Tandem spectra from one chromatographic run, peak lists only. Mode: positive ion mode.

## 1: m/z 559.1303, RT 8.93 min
(559.131) 100,
(559.417) 5,
(559.513) 4

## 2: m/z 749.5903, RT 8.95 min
(109.101) 3,
(184.073) 100,
(185.075) 14,
(265.253) 3,
(266.257) 4,
(309.293) 4,
(339.294) 3,
(603.534) 7,
(604.539) 32,
(605.543) 76,
(606.546) 13,
(607.549) 4,
(749.581) 5

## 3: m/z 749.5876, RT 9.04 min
(86.095) 3,
(124.999) 4,
(146.983) 6,
(184.073) 100,
(185.076) 8,
(308.294) 3,
(309.303) 3,
(310.296) 4,
(339.293) 3,
(340.302) 3,
(603.534) 9,
(604.540) 26,
(605.541) 80,
(606.545) 15

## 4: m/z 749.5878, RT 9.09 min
(95.085) 5,
(97.103) 5,
(146.981) 5,
(184.072) 100,
(185.076) 6,
(266.257) 4,
(307.280) 3,
(310.304) 3,
(571.474) 3,
(603.531) 8,
(604.536) 20,
(605.541) 91,
(606.547) 16,
(607.555) 4

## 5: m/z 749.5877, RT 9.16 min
(146.979) 3,
(184.073) 100,
(185.075) 4,
(186.076) 3,
(265.253) 3,
(267.261) 3,
(361.276) 3,
(571.469) 4,
(603.535) 9,
(604.536) 29,
(605.542) 86,
(606.547) 13,
(695.470) 3,
(749.588) 3

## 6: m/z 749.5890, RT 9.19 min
(96.089) 3,
(146.979) 3,
(184.073) 100,
(185.080) 8,
(266.256) 4,
(309.295) 3,
(339.291) 3,
(340.291) 3,
(603.537) 12,
(604.537) 27,
(605.541) 80,
(606.547) 19,
(695.468) 3,
(749.599) 3

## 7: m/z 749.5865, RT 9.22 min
(95.086) 3,
(146.979) 3,
(184.072) 100,
(185.076) 6,
(265.252) 3,
(266.252) 3,
(267.261) 2,
(309.298) 4,
(339.289) 3,
(603.536) 7,
(604.538) 24,
(605.541) 87,
(606.541) 14,
(749.591) 4

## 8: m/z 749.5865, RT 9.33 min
(109.104) 3,
(124.999) 4,
(146.982) 4,
(184.073) 100,
(185.071) 5,
(265.248) 4,
(267.265) 3,
(571.469) 2,
(603.534) 9,
(604.536) 26,
(605.544) 76,
(606.544) 13,
(695.463) 2,
(749.592) 3

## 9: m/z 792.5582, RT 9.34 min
(95.086) 6,
(184.073) 41,
(185.077) 8,
(265.249) 5,
(267.268) 4,
(339.293) 6,
(341.304) 8,
(352.283) 8,
(604.538) 5,
(605.549) 100,
(606.553) 40,
(607.554) 11,
(789.519) 10,
(790.534) 4

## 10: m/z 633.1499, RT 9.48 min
(223.062) 3,
(356.067) 2,
(357.071) 5,
(633.150) 100

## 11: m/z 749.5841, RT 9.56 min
(124.999) 2,
(135.118) 2,
(146.981) 3,
(184.072) 100,
(185.074) 3,
(306.281) 3,
(307.277) 2,
(340.293) 3,
(361.280) 2,
(603.532) 6,
(604.540) 17,
(605.542) 52,
(606.543) 9,
(749.583) 4

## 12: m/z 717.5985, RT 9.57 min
(155.143) 4,
(184.072) 50,
(211.203) 4,
(239.236) 4,
(308.298) 5,
(339.287) 5,
(439.376) 11,
(461.362) 6,
(523.464) 4,
(551.502) 4,
(577.519) 79,
(578.521) 22,
(579.519) 5,
(717.602) 100

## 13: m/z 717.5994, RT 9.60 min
(85.101) 5,
(184.073) 70,
(185.078) 6,
(239.237) 7,
(265.254) 6,
(308.301) 4,
(313.275) 6,
(411.346) 8,
(439.380) 17,
(461.364) 7,
(467.409) 8,
(577.518) 95,
(578.523) 28,
(717.600) 100

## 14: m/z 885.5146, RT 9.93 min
(283.017) 41,
(284.001) 7,
(305.981) 13,
(306.980) 7,
(341.310) 8,
(439.378) 8,
(605.546) 7,
(627.533) 34,
(628.536) 12,
(717.602) 100,
(718.606) 50,
(743.611) 24,
(744.622) 12,
(745.617) 7

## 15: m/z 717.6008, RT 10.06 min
(184.072) 56,
(185.078) 3,
(411.349) 5,
(433.329) 3,
(439.379) 10,
(440.380) 3,
(461.362) 8,
(467.407) 5,
(495.438) 4,
(551.506) 5,
(573.480) 3,
(577.517) 12,
(578.523) 6,
(717.601) 100

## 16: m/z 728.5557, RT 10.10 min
(146.978) 5,
(184.073) 100,
(339.289) 29,
(523.467) 6,
(591.536) 23,
(592.543) 6,
(685.436) 9,
(726.578) 7

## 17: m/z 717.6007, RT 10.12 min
(184.073) 62,
(185.076) 3,
(411.349) 5,
(433.329) 4,
(439.381) 12,
(440.381) 3,
(461.358) 7,
(467.406) 5,
(523.470) 6,
(551.509) 3,
(575.501) 3,
(577.518) 9,
(579.530) 3,
(717.600) 100

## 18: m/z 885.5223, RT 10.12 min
(283.019) 29,
(283.997) 4,
(305.981) 10,
(411.342) 4,
(439.377) 5,
(461.357) 8,
(627.529) 11,
(628.532) 5,
(717.599) 100,
(718.604) 52,
(719.605) 12,
(743.618) 28,
(744.614) 11,
(745.622) 8

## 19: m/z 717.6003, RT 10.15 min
(184.073) 37,
(239.237) 2,
(411.349) 3,
(433.333) 3,
(439.379) 8,
(461.358) 8,
(462.362) 2,
(467.410) 3,
(523.473) 2,
(551.506) 4,
(573.476) 3,
(577.525) 9,
(578.523) 2,
(717.602) 100

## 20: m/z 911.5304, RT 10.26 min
(215.999) 4,
(283.018) 25,
(577.517) 3,
(627.529) 3,
(717.601) 8,
(743.615) 100,
(744.619) 47,
(745.615) 9,
(909.536) 6,
(909.725) 3

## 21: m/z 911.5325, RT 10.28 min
(173.988) 7,
(215.995) 4,
(216.925) 4,
(283.022) 10,
(717.607) 8,
(718.609) 4,
(742.537) 4,
(743.617) 100,
(744.622) 63,
(745.625) 16,
(769.628) 3,
(909.553) 8

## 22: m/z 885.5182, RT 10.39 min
(195.087) 4,
(283.018) 15,
(305.980) 5,
(439.368) 5,
(461.353) 6,
(551.513) 4,
(601.521) 4,
(661.537) 4,
(717.599) 100,
(718.606) 50,
(719.605) 9,
(743.615) 38,
(744.624) 22,
(745.625) 3

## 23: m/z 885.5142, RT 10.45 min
(283.016) 16,
(305.981) 4,
(439.373) 4,
(461.362) 8,
(717.601) 100,
(718.602) 54,
(719.610) 15,
(743.620) 36,
(744.618) 23,
(745.634) 6,
(769.631) 4

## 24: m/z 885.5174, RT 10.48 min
(283.016) 5,
(305.978) 5,
(433.331) 5,
(439.377) 3,
(461.361) 6,
(601.511) 3,
(627.538) 3,
(661.541) 5,
(717.601) 100,
(718.605) 56,
(719.607) 14,
(743.618) 48,
(744.622) 19,
(745.618) 4

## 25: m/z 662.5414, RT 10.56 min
(383.322) 20,
(411.350) 13,
(433.325) 11,
(467.404) 15,
(495.450) 8,
(523.475) 15,
(662.541) 100

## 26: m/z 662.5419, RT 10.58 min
(383.318) 21,
(405.290) 16,
(411.348) 10,
(439.375) 11,
(467.416) 9,
(468.423) 10,
(495.445) 12,
(523.473) 12,
(662.539) 100

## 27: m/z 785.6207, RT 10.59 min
(124.999) 3,
(184.073) 100,
(185.074) 4,
(319.224) 5,
(433.332) 2,
(601.518) 2,
(603.534) 5,
(604.534) 4,
(717.603) 15,
(718.601) 8,
(719.606) 3,
(785.627) 31

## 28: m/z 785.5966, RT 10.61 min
(184.073) 100,
(185.075) 8,
(319.228) 3,
(603.533) 5,
(717.602) 9,
(718.607) 5,
(719.609) 3,
(783.607) 3

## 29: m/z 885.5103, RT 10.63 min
(283.019) 4,
(433.326) 4,
(439.377) 6,
(461.360) 4,
(601.526) 4,
(661.536) 10,
(717.600) 100,
(718.606) 51,
(719.619) 9,
(743.622) 30,
(744.620) 19,
(745.625) 5,
(770.634) 5,
(883.707) 7

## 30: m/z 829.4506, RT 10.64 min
(184.074) 5,
(405.301) 5,
(661.539) 100,
(662.543) 43,
(663.548) 10,
(743.625) 5,
(769.625) 7,
(770.641) 7,
(827.627) 6

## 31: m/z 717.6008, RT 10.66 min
(99.081) 2,
(184.072) 15,
(411.345) 9,
(433.330) 7,
(439.377) 11,
(440.380) 3,
(461.363) 5,
(579.535) 8,
(580.531) 2,
(601.515) 4,
(602.523) 3,
(661.541) 6,
(662.551) 3,
(717.599) 100

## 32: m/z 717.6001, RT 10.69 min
(99.081) 6,
(184.074) 9,
(411.347) 10,
(412.358) 4,
(433.330) 7,
(439.375) 10,
(440.391) 3,
(461.365) 8,
(579.533) 6,
(580.533) 2,
(601.524) 4,
(661.540) 12,
(662.539) 3,
(717.600) 100

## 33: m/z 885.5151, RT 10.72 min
(411.346) 5,
(461.369) 4,
(661.541) 14,
(717.603) 100,
(718.603) 56,
(719.606) 8,
(743.617) 21,
(744.608) 13,
(745.622) 5

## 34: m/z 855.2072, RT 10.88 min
(173.986) 4,
(216.001) 9,
(299.060) 4,
(300.056) 4,
(355.065) 11,
(356.072) 5,
(357.067) 5,
(359.029) 4,
(687.553) 25,
(688.558) 18,
(689.563) 3,
(717.601) 5,
(718.611) 3,
(855.205) 100

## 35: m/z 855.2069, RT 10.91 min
(173.987) 4,
(215.997) 3,
(223.066) 4,
(285.007) 3,
(299.058) 4,
(300.064) 3,
(355.070) 5,
(356.070) 7,
(357.069) 6,
(359.024) 3,
(373.094) 3,
(687.553) 13,
(688.555) 4,
(855.206) 100

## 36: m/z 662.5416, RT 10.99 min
(99.080) 5,
(211.206) 7,
(355.284) 6,
(383.315) 27,
(384.319) 7,
(405.297) 14,
(406.298) 4,
(411.348) 18,
(412.350) 5,
(433.327) 11,
(523.473) 27,
(524.474) 8,
(545.453) 12,
(662.542) 100

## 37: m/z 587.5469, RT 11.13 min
(587.549) 100

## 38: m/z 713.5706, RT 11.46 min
(265.253) 3,
(409.333) 11,
(410.333) 5,
(411.345) 2,
(431.318) 9,
(432.316) 4,
(603.534) 7,
(604.537) 4,
(625.513) 4,
(626.522) 3,
(713.569) 100

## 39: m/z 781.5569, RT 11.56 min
(184.071) 7,
(431.312) 8,
(432.314) 5,
(603.538) 6,
(713.566) 100,
(714.570) 51,
(715.577) 18,
(717.602) 5

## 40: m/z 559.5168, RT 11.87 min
(557.355) 2,
(559.517) 100

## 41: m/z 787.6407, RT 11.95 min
(321.238) 11,
(531.406) 10,
(615.496) 4,
(616.488) 4,
(648.552) 4,
(785.631) 12,
(787.642) 100

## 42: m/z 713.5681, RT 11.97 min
(409.332) 8,
(411.339) 6,
(431.311) 9,
(433.325) 5,
(559.515) 6,
(603.527) 9,
(625.521) 5,
(647.558) 44,
(648.563) 16,
(649.564) 6,
(713.571) 100

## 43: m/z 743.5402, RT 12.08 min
(90.976) 3,
(397.335) 3,
(419.319) 5,
(433.329) 3,
(565.526) 2,
(587.503) 3,
(675.555) 100,
(676.555) 43,
(677.557) 10,
(741.589) 4

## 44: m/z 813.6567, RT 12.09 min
(321.241) 12,
(322.246) 5,
(493.423) 3,
(531.405) 6,
(555.399) 4,
(641.507) 5,
(675.554) 46,
(676.556) 21,
(677.555) 5,
(743.619) 4,
(811.646) 8,
(813.656) 100

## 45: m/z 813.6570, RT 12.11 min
(293.209) 5,
(321.242) 18,
(322.243) 4,
(509.420) 4,
(531.395) 4,
(641.512) 4,
(642.515) 4,
(675.552) 50,
(676.561) 24,
(677.553) 4,
(743.614) 5,
(811.489) 3,
(811.639) 13,
(813.655) 100

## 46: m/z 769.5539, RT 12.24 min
(397.331) 6,
(419.318) 3,
(563.502) 6,
(701.570) 100,
(702.577) 55,
(702.647) 3,
(703.574) 11,
(766.624) 3

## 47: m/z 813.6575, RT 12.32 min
(321.241) 8,
(531.395) 7,
(675.553) 19,
(676.560) 13,
(811.640) 17,
(813.657) 100

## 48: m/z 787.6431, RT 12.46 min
(184.073) 7,
(321.239) 18,
(322.242) 5,
(467.415) 6,
(531.401) 5,
(533.412) 6,
(617.507) 5,
(785.647) 7,
(787.641) 100

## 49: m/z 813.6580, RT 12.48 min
(293.211) 4,
(319.223) 9,
(321.239) 7,
(529.390) 3,
(533.416) 4,
(557.404) 3,
(641.510) 4,
(675.552) 20,
(676.556) 13,
(811.638) 6,
(813.656) 100

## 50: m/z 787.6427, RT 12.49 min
(321.242) 15,
(531.395) 8,
(532.403) 3,
(559.430) 5,
(615.486) 4,
(701.571) 4,
(785.619) 4,
(787.641) 100

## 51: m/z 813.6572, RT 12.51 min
(319.224) 6,
(321.238) 7,
(531.382) 3,
(557.418) 3,
(585.445) 4,
(675.557) 12,
(676.544) 3,
(811.650) 7,
(813.656) 100

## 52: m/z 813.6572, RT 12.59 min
(319.224) 11,
(320.229) 3,
(321.239) 6,
(493.422) 2,
(495.445) 2,
(531.399) 6,
(557.425) 3,
(585.453) 5,
(586.452) 2,
(613.487) 3,
(642.512) 2,
(675.557) 2,
(811.634) 3,
(813.659) 100

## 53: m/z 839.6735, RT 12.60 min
(319.222) 11,
(321.242) 5,
(701.572) 28,
(702.573) 7,
(769.629) 6,
(773.666) 13,
(774.675) 7,
(837.656) 10,
(839.672) 100

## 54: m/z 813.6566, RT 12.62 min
(265.174) 2,
(319.222) 11,
(321.238) 5,
(493.428) 2,
(531.404) 4,
(532.408) 4,
(557.418) 4,
(558.422) 2,
(585.447) 5,
(613.479) 2,
(641.516) 2,
(642.515) 2,
(811.653) 4,
(813.656) 100

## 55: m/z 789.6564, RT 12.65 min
(265.183) 4,
(321.238) 10,
(323.257) 4,
(467.414) 7,
(489.386) 3,
(505.384) 3,
(532.411) 3,
(617.509) 5,
(786.627) 4,
(787.646) 64,
(789.657) 100

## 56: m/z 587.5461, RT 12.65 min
(585.531) 12,
(587.548) 100

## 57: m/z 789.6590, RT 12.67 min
(184.073) 4,
(265.180) 5,
(321.239) 4,
(323.253) 5,
(467.408) 4,
(495.434) 3,
(531.392) 4,
(533.416) 5,
(617.509) 4,
(786.633) 3,
(787.644) 53,
(789.660) 100

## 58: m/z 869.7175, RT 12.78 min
(321.242) 10,
(587.463) 7,
(701.576) 5,
(731.610) 15,
(799.684) 14,
(800.691) 9,
(801.668) 8,
(865.676) 9,
(866.688) 31,
(867.699) 43,
(869.723) 100

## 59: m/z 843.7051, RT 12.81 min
(319.223) 4,
(321.238) 19,
(523.471) 5,
(559.432) 7,
(587.458) 7,
(615.490) 4,
(689.568) 30,
(690.570) 8,
(691.587) 4,
(773.678) 6,
(839.676) 17,
(840.676) 49,
(841.685) 41,
(843.704) 100

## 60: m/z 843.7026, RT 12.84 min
(319.225) 6,
(321.240) 13,
(322.238) 5,
(523.477) 4,
(558.422) 4,
(587.467) 5,
(615.503) 4,
(689.567) 39,
(690.572) 19,
(773.656) 6,
(839.673) 14,
(840.674) 46,
(841.682) 40,
(843.705) 100

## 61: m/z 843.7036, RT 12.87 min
(319.223) 5,
(321.241) 16,
(587.460) 9,
(588.461) 5,
(615.488) 5,
(640.503) 6,
(689.567) 62,
(690.576) 30,
(691.574) 16,
(773.656) 5,
(839.679) 16,
(840.675) 39,
(841.687) 47,
(843.705) 100

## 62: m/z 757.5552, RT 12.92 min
(90.976) 3,
(411.346) 7,
(412.347) 4,
(433.321) 5,
(440.375) 3,
(461.362) 3,
(467.405) 3,
(495.440) 3,
(517.425) 4,
(689.569) 100,
(690.573) 55,
(691.575) 11

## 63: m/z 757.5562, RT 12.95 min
(405.288) 2,
(411.347) 7,
(433.328) 4,
(439.379) 6,
(467.408) 2,
(489.392) 3,
(495.438) 4,
(517.412) 2,
(689.570) 100,
(690.572) 45,
(691.576) 12,
(692.579) 2

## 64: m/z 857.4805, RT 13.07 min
(433.325) 7,
(689.570) 100,
(690.572) 52,
(691.572) 11,
(715.581) 7,
(716.594) 6

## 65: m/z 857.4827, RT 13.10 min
(283.022) 4,
(433.330) 4,
(439.365) 4,
(523.481) 4,
(689.569) 100,
(690.575) 34,
(691.581) 13,
(715.582) 15,
(716.591) 6

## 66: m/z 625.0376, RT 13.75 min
(393.970) 3,
(413.977) 2,
(455.987) 2,
(475.994) 3,
(477.989) 5,
(540.006) 13,
(558.016) 4,
(622.029) 100,
(623.031) 18

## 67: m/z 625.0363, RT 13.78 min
(393.971) 2,
(455.987) 2,
(475.993) 3,
(477.989) 4,
(540.005) 12,
(558.016) 4,
(622.029) 100,
(623.031) 19

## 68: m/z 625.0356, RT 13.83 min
(393.970) 2,
(455.986) 2,
(475.993) 3,
(477.989) 4,
(540.006) 11,
(558.016) 4,
(622.029) 100,
(623.032) 18

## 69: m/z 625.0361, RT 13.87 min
(393.970) 2,
(455.987) 2,
(475.994) 2,
(477.989) 4,
(540.005) 12,
(558.017) 4,
(622.029) 100,
(623.031) 17

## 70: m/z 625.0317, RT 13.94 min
(393.970) 2,
(455.987) 2,
(475.994) 3,
(477.988) 4,
(540.006) 12,
(558.016) 4,
(622.029) 100,
(623.032) 17

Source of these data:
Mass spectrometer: maXis
Study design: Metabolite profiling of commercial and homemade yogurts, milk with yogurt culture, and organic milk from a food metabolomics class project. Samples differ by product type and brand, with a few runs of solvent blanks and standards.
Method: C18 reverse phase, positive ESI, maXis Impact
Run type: blank
Data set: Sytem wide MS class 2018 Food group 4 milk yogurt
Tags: yogurt, milk, food, GFOP
